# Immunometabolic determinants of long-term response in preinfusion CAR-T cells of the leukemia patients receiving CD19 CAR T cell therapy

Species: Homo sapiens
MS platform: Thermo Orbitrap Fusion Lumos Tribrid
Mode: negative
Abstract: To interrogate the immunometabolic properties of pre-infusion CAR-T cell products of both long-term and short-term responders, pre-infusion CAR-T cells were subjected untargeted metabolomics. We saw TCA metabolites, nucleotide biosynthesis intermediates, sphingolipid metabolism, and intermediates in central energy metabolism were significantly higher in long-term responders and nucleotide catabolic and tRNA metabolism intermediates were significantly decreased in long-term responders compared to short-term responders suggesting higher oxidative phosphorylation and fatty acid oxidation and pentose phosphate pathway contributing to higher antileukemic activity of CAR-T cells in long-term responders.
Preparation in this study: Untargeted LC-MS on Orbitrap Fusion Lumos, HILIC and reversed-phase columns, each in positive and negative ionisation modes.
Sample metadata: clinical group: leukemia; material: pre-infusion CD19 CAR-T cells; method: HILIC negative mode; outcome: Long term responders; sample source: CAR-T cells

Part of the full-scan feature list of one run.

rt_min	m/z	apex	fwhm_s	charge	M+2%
1.02	89.8136	8.8e4	3	-	-
1.02	187.0978	8.6e4	8	-	-
1.02	227.1649	8.2e4	3	-	-
1.02	239.1290	8.1e4	5	-	-
1.02	283.1914	8.0e4	3	-	-
1.02	311.2225	8.0e4	3	-	-
1.02	239.0937	8.0e4	4	-	-
1.02	241.1806	7.5e4	3	-	-
1.02	146.0248	6.9e4	3	-	-
1.02	101.0608	6.3e4	54	-	-
1.02	112.0404	6.0e4	17	-	-
1.02	341.2700	5.6e4	3	-	-
1.02	269.1391	5.5e4	3	-	-
1.02	209.1550	5.3e4	3	-	-
1.02	153.0557	5.2e4	7	-	-
1.02	143.0462	5.0e4	6	-	-
1.02	299.0263	5.0e4	3	-	-
1.02	199.1710	4.9e4	14	-	-
1.02	166.0508	4.9e4	19	-	-
1.02	125.0357	4.8e4	17	-	-
1.02	169.0509	4.8e4	8	-	-
1.02	125.0244	4.1e4	14	-	-
1.02	143.1077	4.1e4	4	-	-
1.02	162.0421	3.8e4	17	-	-
1.02	181.0871	3.7e4	6	-	-
1.02	71.9996	3.5e4	7	-	-
1.02	137.0609	3.3e4	4	-	-
1.02	93.0346	3.2e4	17	-	-
1.03	201.9586	2.6e5	4	-	-
1.03	143.0713	2.5e5	3	-	-
1.03	157.0870	2.4e5	13	-	-
1.03	285.2071	1.7e5	2	-	-
1.03	241.1080	1.5e5	3	-	-
1.03	234.9758	1.5e5	3	-	-
1.03	229.1442	1.4e5	3	-	-
1.03	291.9885	1.4e5	2	-	-
1.03	199.0984	1.4e5	5	-	-
1.03	235.1210	1.4e5	2	-	-
1.03	155.0714	1.3e5	3	-	-
1.03	185.0819	1.3e5	7	-	-
1.03	215.0922	1.2e5	5	-	-
1.03	273.1343	1.2e5	3	-	-
1.03	257.1394	1.2e5	3	-	-
1.03	173.1183	1.2e5	4	-	-
1.03	113.0608	1.2e5	3	-	-
1.03	131.0350	1.1e5	70	-	-
1.03	257.1755	1.1e5	3	-	-
1.03	99.0451	1.1e5	5	-	-
1.03	178.8807	1.1e5	5	-	-
1.03	214.1444	1.0e5	5	-	-
1.03	227.1286	1.0e5	3	-	-
1.03	773.5347	9.9e4	2	-	-
1.03	243.1237	9.5e4	3	-	-
1.03	393.2412	9.0e4	2	-	-
1.03	169.0870	8.8e4	15	-	-
1.03	183.1026	8.6e4	5	-	-
1.03	201.1140	8.0e4	3	-	-
1.03	299.1862	8.0e4	2	-	-
1.03	215.1290	7.9e4	4	-	-
1.03	149.0244	7.8e4	16	-	-
1.03	227.0922	7.8e4	4	-	-
1.03	225.1128	7.6e4	3	-	-
1.03	271.1188	7.6e4	5	-	-
1.03	352.2130	7.4e4	2	-	-
1.03	433.3325	7.0e4	2	-	-
1.03	460.7634	6.5e4	2	-	-
1.03	143.0354	6.5e4	19	-	-
1.03	195.1031	5.9e4	3	-	-
1.03	201.0773	5.9e4	15	-	-
1.03	97.0659	5.7e4	5	-	-
1.03	385.1787	5.7e4	2	-	-
1.03	184.0614	5.4e4	5	-	-
1.03	111.0452	5.3e4	16	-	-
1.03	149.0609	5.3e4	3	-	-
1.03	127.0765	5.2e4	15	-	-
1.03	141.0557	5.2e4	14	-	-
1.03	329.1611	4.8e4	2	-	-
1.03	97.0295	4.8e4	18	-	-
1.03	123.0088	4.4e4	14	-	-
1.03	186.1134	4.4e4	6	-	-
1.03	345.1555	4.3e4	3	-	-
1.03	185.0459	4.2e4	17	-	-
1.03	285.1340	4.2e4	3	-	-
1.03	180.8783	4.2e4	5	-	-
1.03	139.0400	4.1e4	14	-	-
1.03	139.0766	4.1e4	4	-	-
1.03	301.1657	4.0e4	3	-	-
1.03	157.1234	3.9e4	23	-	-
1.03	157.0619	3.1e4	15	-	-
1.03	125.0608	2.9e4	17	-	-
1.04	747.5189	2.9e5	3	-	-
1.04	265.0747	1.7e5	5	-	-
1.04	746.5137	1.4e5	2	-	-
1.04	155.8742	1.2e5	3	-	-
1.04	159.1026	6.7e4	7	-	-
1.04	145.0870	6.7e4	12	-	-
1.04	744.5552	6.4e4	2	-	-
1.04	87.0451	4.7e4	16	-	-
1.04	716.5238	3.3e4	3	-	-
1.05	341.9659	2.3e5	10	-	-
1.05	267.0904	1.5e5	4	-	-
1.05	215.0145	1.0e5	8	-	-
1.05	312.8228	9.6e4	16	-	-
1.05	740.5254	6.3e4	2	-	-
1.05	708.4466	5.8e4	2	-	-
1.05	92.9749	3.0e5	26	-	-
1.05	228.9805	7.4e4	17	-	-
1.05	474.9642	7.2e4	15	-	-
1.05	131.0714	6.5e4	15	-	-
1.05	432.9535	5.8e4	16	-	-
1.05	103.0149	5.5e4	13	-	-
1.05	271.9625	3.2e4	4	-	-
1.06	101.9338	2.9e5	5	-	-
1.06	154.0986	1.3e5	12	-	-
1.06	120.0568	7.0e4	15	-	-
1.06	171.0776	5.4e4	14	-	-
1.06	217.0117	4.5e4	15	-	-
1.06	171.0201	3.5e4	8	-	-
1.07	113.0244	1.2e5	17	-	-
1.07	348.9742	7.3e4	7	-	-
1.07	687.5444	5.5e4	3	-	-
1.07	124.0404	5.5e4	15	-	-
1.07	202.0219	5.2e4	5	-	-
1.07	759.5670	4.6e4	3	-	-
1.07	105.0378	3.3e4	9	-	-
1.07	242.9597	3.3e4	6	-	-
1.08	116.9343	1.1e5	3	-	-
1.08	141.0305	8.9e4	17	-	-
1.08	153.8686	6.9e4	9	-	-
1.08	155.8657	4.6e4	8	-	-
1.10	100.0040	2.9e5	68	-	-
1.10	154.0147	5.1e4	16	-	-
1.10	130.0509	3.5e4	14	-	-
1.10	733.5512	3.5e4	4	-	-
1.10	86.0247	3.5e4	23	-	-
1.10	155.0350	3.0e4	12	-	-
1.11	116.0254	1.7e5	90	-	-
1.12	136.8917	2.0e5	10	-	-
1.12	200.8594	1.1e5	7	-	-
1.12	268.9631	9.9e4	11	-	-
1.12	135.8948	6.4e4	13	-	-
1.12	342.9675	4.2e4	8	-	-
1.12	197.0818	3.4e4	10	-	-
1.12	163.0401	3.1e4	17	-	-
1.12	147.0300	2.6e4	9	-	-
1.12	133.9236	8.9e4	11	-	-
1.12	124.0040	6.1e4	17	-	-
1.12	140.0353	4.6e4	17	-	-
1.12	202.1130	3.9e4	5	-	-
1.12	288.9753	3.6e4	11	-	-
1.12	110.0360	3.2e4	10	-	-
1.13	263.9496	2.3e5	12	1	35
1.13	116.9341	2.1e5	5	-	-
1.13	142.9441	1.6e5	13	-	-
1.13	202.0581	1.1e5	4	-	-
1.13	201.6857	1.1e5	7	-	-
1.13	113.0357	4.9e4	22	-	-
1.13	398.1238	4.7e4	11	-	-
1.13	137.0275	3.3e4	13	-	-
1.13	163.0253	3.1e4	13	-	-
1.13	197.8082	3.0e4	5	-	-
1.13	164.9000	3.0e4	6	-	-
1.13	139.0512	2.7e4	5	-	-
1.14	244.9758	1.2e5	11	-	-
1.14	289.0868	1.1e5	3	1	-
1.14	287.9791	9.8e4	21	-	-
1.14	197.0934	9.6e4	11	-	-
1.14	212.9107	8.8e4	7	-	-
1.14	239.0324	8.3e4	13	-	-
1.14	133.0506	6.0e4	15	-	-
1.14	167.0463	2.6e4	10	-	-
1.15	202.4749	8.3e4	10	-	-
1.15	82.0410	4.3e4	7	-	-
1.15	201.9866	3.3e4	17	-	-
1.16	291.9697	9.5e4	10	-	-
1.16	126.9050	7.2e4	113	-	-
1.16	425.1237	5.5e4	12	-	-
1.16	230.8695	4.4e4	7	-	-
1.17	213.9636	1.6e5	8	1	-
1.17	174.9340	1.2e5	126	-	-
1.17	242.1033	9.5e4	9	-	-
1.17	116.0099	8.7e4	11	-	-
1.17	236.9529	5.9e4	5	-	-
1.17	153.0307	4.8e4	19	-	-
1.17	215.1031	3.5e4	10	-	-
1.17	259.9993	3.3e4	11	-	-
1.17	243.0063	3.3e4	21	-	-
1.17	231.0878	3.0e4	6	-	-
1.18	98.9392	1.8e5	11	-	-
1.18	128.9497	1.3e5	10	-	-
1.18	102.9320	1.2e5	10	-	-
1.18	113.9263	8.6e4	11	-	-
1.18	156.0013	6.5e4	189	-	-
1.18	144.0666	5.3e4	14	-	-
1.18	117.9191	5.1e4	10	-	-
1.18	78.9590	4.2e4	10	-	-
1.18	156.0052	4.1e4	126	-	-
1.18	202.1187	4.1e4	9	-	-
1.18	147.0118	3.5e4	9	-	-
1.18	198.9909	3.4e4	8	-	-
1.18	111.0312	2.6e4	24	-	-
1.19	116.9209	2.0e5	11	-	-
1.19	255.0877	7.6e4	5	-	-
1.19	115.0149	6.8e4	25	-	-
1.19	257.9472	5.8e4	17	-	-
1.19	120.0166	5.7e4	12	-	-
1.19	582.3779	5.3e4	4	-	-
1.19	156.9985	4.9e4	11	-	-
1.19	323.9610	4.9e4	10	-	-
1.19	197.9940	4.8e4	8	-	-
1.19	297.1343	4.2e4	8	-	-
1.19	268.1302	3.7e4	11	-	-
1.19	211.0095	3.0e4	8	-	-
1.19	295.0851	3.0e4	10	-	-
1.19	116.9248	2.8e4	8	-	-
1.19	144.0303	2.7e4	14	-	-
1.20	139.9381	2.2e5	8	-	-
1.20	248.0800	1.8e5	5	2	-
1.20	221.0306	1.1e5	9	-	-
1.20	76.9700	9.4e4	46	-	-
1.20	136.9912	8.9e4	25	-	-
1.20	186.9736	5.1e4	8	-	-
1.20	172.0617	5.0e4	12	-	-
1.20	87.0200	4.8e4	81	-	-
1.20	241.0718	3.9e4	10	-	-
1.20	272.8831	3.7e4	7	-	-
1.20	293.8910	3.6e4	10	-	-
1.20	85.0063	3.6e4	8	-	-
1.20	310.1407	3.3e4	8	-	-
1.20	126.0310	2.7e4	12	-	-
1.20	169.0174	1.5e5	10	-	-
1.20	108.9963	6.9e4	9	-	-
1.20	118.0298	6.3e4	8	-	-
1.20	126.0560	3.7e4	14	-	-
1.20	275.0358	3.6e4	9	-	-
1.20	112.9816	3.4e4	8	-	-
1.20	89.0213	2.8e4	25	-	-
1.21	292.8914	1.7e5	12	-	-
1.21	203.0014	1.4e5	9	-	-
1.21	310.9021	1.1e5	12	-	-
1.21	246.9402	8.3e4	6	-	-
1.21	316.9820	8.0e4	7	-	-
1.21	280.9974	6.2e4	13	-	-
1.21	258.9578	5.6e4	9	-	-
1.21	88.0150	5.4e4	12	-	-
1.21	174.9546	4.5e4	12	-	-
1.21	270.9769	4.0e4	6	-	-
1.21	208.9345	3.7e4	6	-	-
1.21	432.2587	3.3e4	10	-	-
1.21	152.9863	3.1e4	11	-	-
1.21	72.0091	3.0e4	31	-	-
1.22	233.9242	1.4e5	14	-	-
1.22	292.9458	1.2e5	13	-	-
1.22	234.9215	9.1e4	15	-	-
1.22	257.9606	7.9e4	12	-	-
1.22	113.9943	7.8e4	8	-	-
1.22	334.9385	5.9e4	6	-	-
1.22	314.9280	4.1e4	7	-	-
1.22	96.9601	3.8e4	23	-	-
1.22	204.9724	2.9e4	12	-	-
1.22	281.9835	2.7e4	33	-	-
1.23	116.9342	2.2e5	5	-	-
1.23	202.0537	1.0e5	3	-	-
1.23	201.6839	9.4e4	3	-	-
1.23	173.9575	6.3e4	17	-	-
1.23	257.9388	4.9e4	21	-	-
1.23	178.2919	4.7e4	3	-	-
1.24	124.9914	1.1e5	6	-	-
1.25	80.9743	4.4e4	12	-	-
1.28	99.0200	1.4e5	18	-	-
1.28	139.9381	2.1e5	4	-	-
1.28	113.9889	2.1e5	165	-	-
1.28	118.9269	1.5e5	26	-	-
1.28	112.9824	6.4e4	17	-	-
1.28	409.1082	3.0e4	3	-	-
1.29	112.9893	1.9e5	5	-	-
1.29	201.6868	5.2e4	4	-	-
1.29	158.9444	3.9e4	6	-	-
1.30	113.9942	8.8e4	4	-	-
1.31	94.0047	3.4e4	132	-	-
1.34	158.9119	1.7e5	135	-	-
1.34	135.9709	4.1e4	110	-	-
1.35	114.9341	2.4e5	128	-	-
1.35	139.9381	2.1e5	20	-	-
1.35	125.9289	6.2e4	110	-	-
1.36	160.9115	1.5e5	137	-	-
1.36	116.0099	8.8e4	11	-	-
1.36	131.0349	4.4e4	4	-	-
1.36	199.0075	2.0e5	16	1	-
1.37	213.0555	2.9e5	3	1	-
1.37	202.0503	6.1e4	8	-	-
1.38	202.0349	3.0e4	4	-	-
1.39	153.9816	3.4e4	14	-	-
1.41	112.9884	1.6e5	15	-	-
1.42	127.0401	1.1e5	5	-	-
1.42	245.9836	9.6e4	188	-	-
1.42	88.0148	4.0e4	3	-	-
1.42	180.0338	3.1e4	10	-	-
1.42	79.9573	2.9e4	21	-	-
1.43	83.0502	4.1e4	6	-	-
1.44	236.1053	2.6e5	4	1	-
1.44	221.1546	1.9e5	4	1	-
1.44	113.9943	1.1e5	26	-	-
1.44	356.1716	7.4e4	4	-	-
1.44	220.1468	5.3e4	4	-	-
1.45	116.0098	8.7e4	3	-	-
1.45	131.0349	5.0e4	10	-	-
1.45	241.9962	2.6e4	12	-	-
1.48	202.4760	6.1e4	8	-	-
1.49	111.0201	1.9e5	20	-	-
1.49	249.9765	3.7e4	73	-	-
1.50	85.0065	3.2e4	15	-	-
1.51	124.9840	1.3e5	21	-	-
1.51	210.9995	6.4e4	172	-	-
1.51	162.9138	6.1e4	25	-	-
1.51	243.8993	3.8e4	9	-	-
1.51	231.9435	3.0e4	17	-	-
1.52	201.9069	7.9e4	31	-	-
1.52	115.0037	2.4e5	80	-	-
1.52	116.0099	8.2e4	5	-	-
1.53	202.0562	1.5e5	20	-	-
1.53	202.4732	8.3e4	3	-	-
1.53	372.9718	5.0e4	55	-	-
1.53	162.9399	4.6e4	18	-	-
1.53	241.8989	3.7e4	8	-	-
1.53	293.9440	3.4e4	23	-	-
1.53	243.1793	2.9e4	9	-	-
1.54	143.9914	1.1e5	98	-	-
1.54	112.9824	5.8e4	3	-	-
1.54	214.8796	4.8e4	13	-	-
1.54	85.0067	4.2e4	6	-	-
1.54	179.0543	4.1e4	33	-	-
1.55	201.6864	6.1e4	21	-	-
1.55	202.0489	5.3e4	3	-	-
1.55	88.0150	4.1e4	10	-	-
1.56	89.0244	2.6e5	14	-	-
1.56	287.9792	8.9e4	10	-	-
1.56	202.1114	3.4e4	5	-	-
1.59	112.9991	2.6e5	14	-	-
1.59	158.9315	2.7e4	5	-	-
1.60	216.8537	5.8e4	60	-	-
1.60	115.0400	2.9e5	7	-	-
1.61	116.9342	2.7e5	10	-	-
1.61	129.0194	1.8e5	64	-	-
1.62	173.1183	4.7e4	26	-	-
1.63	93.0094	3.1e5	4	-	-
1.63	156.9446	2.6e5	107	-	-
1.63	202.0994	1.5e5	4	-	-
1.63	202.1101	4.8e4	4	-	-
1.63	297.1342	4.6e4	26	-	-
1.64	121.0295	2.8e5	10	-	-
1.64	118.9269	1.4e5	109	-	-
1.64	239.0672	6.4e4	211	-	-
1.64	285.8880	5.4e4	60	-	-
1.64	202.0440	5.0e4	6	-	-
1.64	243.9168	3.4e4	24	-	-
1.64	71.0138	3.2e4	58	-	-
1.65	116.9341	2.7e5	3	-	-
1.65	201.6834	9.3e4	4	-	-
1.65	116.0099	8.3e4	73	-	-
1.65	131.0349	5.5e4	7	-	-
1.65	202.1152	2.9e4	5	-	-
1.65	134.8653	2.8e4	60	-	-
1.65	225.1128	2.7e4	37	-	-
1.67	228.1603	1.1e5	12	-	-
1.68	137.9448	2.6e4	8	-	-
1.68	112.9895	1.6e5	6	-	-
1.70	85.0066	4.7e4	6	-	-
1.70	288.0237	2.7e4	5	-	-
1.71	94.9806	2.6e5	60	-	-
1.71	159.0662	1.9e5	43	-	-
1.71	288.0089	1.1e5	8	-	-
1.71	158.9450	6.6e4	10	-	-
1.71	160.9432	6.1e4	99	-	-
1.71	235.8702	4.4e4	61	-	-
1.71	116.9255	3.1e4	13	-	-
1.73	194.9060	3.0e5	5	-	-
1.73	195.9062	4.9e4	5	-	-
1.74	287.9790	1.0e5	9	-	-
1.74	159.9425	8.9e4	104	-	-
1.74	272.8831	6.0e4	4	-	-
1.74	153.8686	2.7e4	50	-	-
1.75	166.0145	1.1e5	44	-	-
1.76	263.9496	1.9e5	77	-	-
1.76	119.9470	7.9e4	71	-	-
1.76	201.3521	6.5e4	5	-	-
1.76	191.1077	6.1e4	186	-	-
1.76	202.8095	6.0e4	5	-	-
1.76	202.1056	4.9e4	6	-	-
1.76	121.9441	2.7e4	58	-	-
1.76	88.0150	4.7e4	11	-	-
1.76	158.8710	3.1e4	60	-	-
1.77	113.9942	9.8e4	7	-	-
1.78	227.0923	2.9e4	36	-	-
1.79	133.9917	2.6e5	9	-	-
1.80	112.9991	2.8e5	14	-	-
1.80	202.0482	5.4e4	9	-	-
1.80	202.0349	4.0e4	11	-	-
1.80	202.1164	3.0e4	8	-	-
1.80	93.0346	2.7e4	42	-	-
